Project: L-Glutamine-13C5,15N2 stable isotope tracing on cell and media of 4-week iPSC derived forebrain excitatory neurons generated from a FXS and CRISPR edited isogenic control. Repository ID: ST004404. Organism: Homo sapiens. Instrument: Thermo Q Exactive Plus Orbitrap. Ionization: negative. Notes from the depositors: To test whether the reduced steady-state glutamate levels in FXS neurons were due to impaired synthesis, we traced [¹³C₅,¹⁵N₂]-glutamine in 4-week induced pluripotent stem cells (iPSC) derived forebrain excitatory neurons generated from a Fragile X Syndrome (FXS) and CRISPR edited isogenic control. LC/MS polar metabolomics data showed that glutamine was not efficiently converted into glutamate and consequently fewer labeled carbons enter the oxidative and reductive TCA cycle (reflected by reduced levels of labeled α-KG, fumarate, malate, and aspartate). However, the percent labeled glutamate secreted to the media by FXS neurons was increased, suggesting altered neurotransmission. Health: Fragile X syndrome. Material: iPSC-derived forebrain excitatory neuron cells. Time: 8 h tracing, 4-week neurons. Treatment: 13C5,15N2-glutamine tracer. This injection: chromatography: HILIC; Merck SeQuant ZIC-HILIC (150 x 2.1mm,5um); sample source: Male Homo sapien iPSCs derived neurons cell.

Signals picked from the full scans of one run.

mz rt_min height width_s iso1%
252.074 5.14 2.1e5 16 -
236.094 5.16 1.5e5 9 -
245.079 5.16 9.9e4 7 -
292.095 5.16 8.9e4 7 -
580.124 5.16 3.2e5 11 23
281.027 5.18 6.1e5 11 -
121.028 5.18 3.6e5 6 -
270.976 5.18 1.1e5 7 -
679.081 5.19 4.2e5 16 26
502.011 5.21 2.8e5 8 26
130.080 5.21 2.5e5 17 -
388.128 5.21 1.4e5 7 -
539.134 5.21 1.2e5 34 22
213.089 5.23 8.3e5 21 -
184.062 5.23 8.3e5 20 -
158.046 5.23 8.2e5 20 -
210.078 5.23 7.6e5 21 -
183.067 5.23 7.3e5 21 -
120.019 5.23 7.2e5 10 -
200.094 5.23 6.9e5 21 -
214.073 5.23 6.8e5 21 -
201.078 5.23 6.7e5 21 -
185.083 5.23 6.7e5 21 -
135.030 5.23 6.7e5 21 -
156.056 5.23 6.6e5 21 -
174.066 5.23 6.4e5 21 -
155.035 5.23 6.1e5 20 -
147.030 5.23 6.0e5 20 -
212.094 5.23 6.0e5 21 -
150.030 5.23 6.0e5 21 -
196.062 5.23 5.9e5 21 -
188.057 5.23 5.7e5 20 -
174.078 5.23 5.7e5 20 -
159.030 5.23 5.7e5 20 -
200.057 5.23 5.1e5 21 -
205.073 5.23 5.1e5 18 -
203.093 5.23 4.9e5 21 -
132.019 5.23 4.9e5 21 -
191.093 5.23 4.8e5 21 -
142.040 5.23 4.7e5 21 -
